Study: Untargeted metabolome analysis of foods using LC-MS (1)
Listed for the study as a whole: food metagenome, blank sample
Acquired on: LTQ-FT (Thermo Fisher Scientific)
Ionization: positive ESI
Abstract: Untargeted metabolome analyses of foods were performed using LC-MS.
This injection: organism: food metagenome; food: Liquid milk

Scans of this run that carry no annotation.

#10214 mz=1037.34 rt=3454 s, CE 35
ions <- data.frame(mz = c(967.322, 967.986, 979.615, 982.535, 1007.971, 1016.198, 1017.182, 1020.194, 1020.855, 1035.093),
  intensity = c(404, 269, 299, 218, 159, 999, 555, 153, 975, 420))

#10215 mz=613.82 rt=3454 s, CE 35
ions <- data.frame(mz = c(290.835, 404.217, 428.421, 479.415, 549.685, 556.094),
  intensity = c(275, 966, 357, 999, 222, 222))

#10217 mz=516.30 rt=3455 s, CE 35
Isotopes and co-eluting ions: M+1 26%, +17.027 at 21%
ions <- data.frame(mz = c(284.902, 290.120, 408.240, 420.166, 480.211, 490.732, 493.685, 497.678, 498.374, 499.675),
  intensity = c(145, 182, 177, 171, 479, 249, 621, 341, 999, 237))

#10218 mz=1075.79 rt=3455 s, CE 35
ions <- data.frame(mz = c(526.332, 566.250, 622.906, 702.480, 770.835, 891.309, 1038.753, 1048.312, 1058.714),
  intensity = c(685, 664, 287, 921, 336, 317, 213, 999, 308))

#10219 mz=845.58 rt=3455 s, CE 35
ions <- data.frame(mz = c(350.390, 376.142, 503.089, 652.916, 672.661, 748.450, 796.203, 802.067, 827.286, 837.241),
  intensity = c(316, 190, 237, 637, 999, 395, 329, 621, 586, 964))

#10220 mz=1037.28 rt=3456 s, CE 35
ions <- data.frame(mz = c(418.333, 447.887, 657.333, 687.529, 905.327, 958.757, 960.040, 1021.239),
  intensity = c(399, 913, 105, 114, 134, 191, 427, 999))

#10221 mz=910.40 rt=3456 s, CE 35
ions <- data.frame(mz = c(495.529, 621.047, 748.488, 757.927, 771.750, 832.271, 862.640, 867.487, 890.946, 892.653),
  intensity = c(171, 218, 267, 279, 258, 167, 293, 523, 999, 167))

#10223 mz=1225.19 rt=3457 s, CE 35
ions <- data.frame(mz = c(608.903, 691.717, 811.585, 813.826, 842.271, 850.458, 1105.325, 1126.250, 1185.463, 1186.867),
  intensity = c(202, 164, 177, 346, 147, 141, 458, 999, 979, 222))

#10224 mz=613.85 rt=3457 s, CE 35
ions <- data.frame(mz = c(273.708, 367.005, 469.199, 474.211, 505.081, 573.269, 577.265, 578.208, 594.935, 596.454),
  intensity = c(660, 423, 895, 612, 288, 613, 951, 999, 563, 531))

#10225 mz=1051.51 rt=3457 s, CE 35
ions <- data.frame(mz = c(883.651, 952.395, 953.465, 996.128, 1002.595, 1005.020, 1018.200),
  intensity = c(230, 98, 77, 487, 83, 100, 999))

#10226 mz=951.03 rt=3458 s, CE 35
ions <- data.frame(mz = c(477.222, 492.671, 512.447, 602.521, 608.801, 761.561, 864.532, 907.678, 919.438, 921.521),
  intensity = c(427, 999, 452, 707, 386, 630, 567, 369, 564, 872))

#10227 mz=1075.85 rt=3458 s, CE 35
ions <- data.frame(mz = c(677.859, 863.320, 1043.549),
  intensity = c(308, 999, 532))
